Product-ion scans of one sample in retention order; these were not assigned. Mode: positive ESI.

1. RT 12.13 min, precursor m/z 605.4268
123.042 2
137.055 2
163.071 2
193.087 3
209.079 3
251.131 3
277.143 2
295.153 3
305.134 2
307.153 3
309.171 2
335.184 2
349.197 2
367.174 2
603.346 2
603.404 6
603.455 6
605.424 100

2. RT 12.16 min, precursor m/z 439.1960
123.041 98
137.056 50
163.074 36
177.089 32
179.067 43
181.082 73
193.086 54
195.100 32
209.077 91
221.112 30
223.094 44
237.108 100
249.107 30
265.103 34
267.120 43
293.137 38
295.151 33
437.231 83

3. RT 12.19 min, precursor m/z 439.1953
123.039 79
177.088 30
181.085 34
191.072 32
193.084 30
197.081 34
209.077 76
221.113 30
223.096 38
237.109 60
251.125 41
255.118 35
267.123 32
311.148 43
323.151 26
379.173 31
381.192 28
437.236 100

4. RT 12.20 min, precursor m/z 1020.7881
181.088 1
197.080 1
255.114 1
1020.787 100

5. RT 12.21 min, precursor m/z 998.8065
342.279 45
343.284 11
356.296 6
413.352 100
414.357 35
696.581 52
697.582 36
698.581 12
699.586 3
714.593 60
715.594 29
716.598 9
998.807 42

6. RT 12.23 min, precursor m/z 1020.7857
1020.632 1
1020.788 100

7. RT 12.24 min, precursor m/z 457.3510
123.042 6
123.082 2
137.057 3
197.078 3
205.085 2
223.097 2
225.072 3
227.123 3
235.124 2
237.110 4
251.123 2
255.122 2
269.136 2
283.115 2
311.185 2
323.147 2
455.232 3
457.351 100

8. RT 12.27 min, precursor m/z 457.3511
123.042 6
137.059 4
161.017 2
179.070 3
179.105 2
181.080 2
183.064 3
193.081 3
195.098 5
197.079 5
205.045 2
251.124 2
255.117 4
267.122 2
277.148 2
325.165 2
455.333 3
457.351 100

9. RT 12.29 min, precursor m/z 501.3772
90.976 7
91.056 2
121.061 2
123.043 6
137.061 2
139.074 3
158.963 5
165.052 2
183.064 2
184.889 2
195.102 3
223.094 2
226.952 3
237.110 3
305.157 2
342.276 5
343.283 3
501.375 100

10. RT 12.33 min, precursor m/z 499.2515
90.977 39
97.064 4
123.041 8
137.059 6
158.965 100
211.097 4
226.952 49
227.956 6
251.089 4
253.103 7
283.122 4
311.146 4

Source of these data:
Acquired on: maXis
Material: synthetic N-acyl amide mixture from C20:5 fatty acid
Method: LC-MS/MS positive mode, maXis Q-ToF
Run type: standard
Data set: Synthetic mixtures of acyl amides
MassIVE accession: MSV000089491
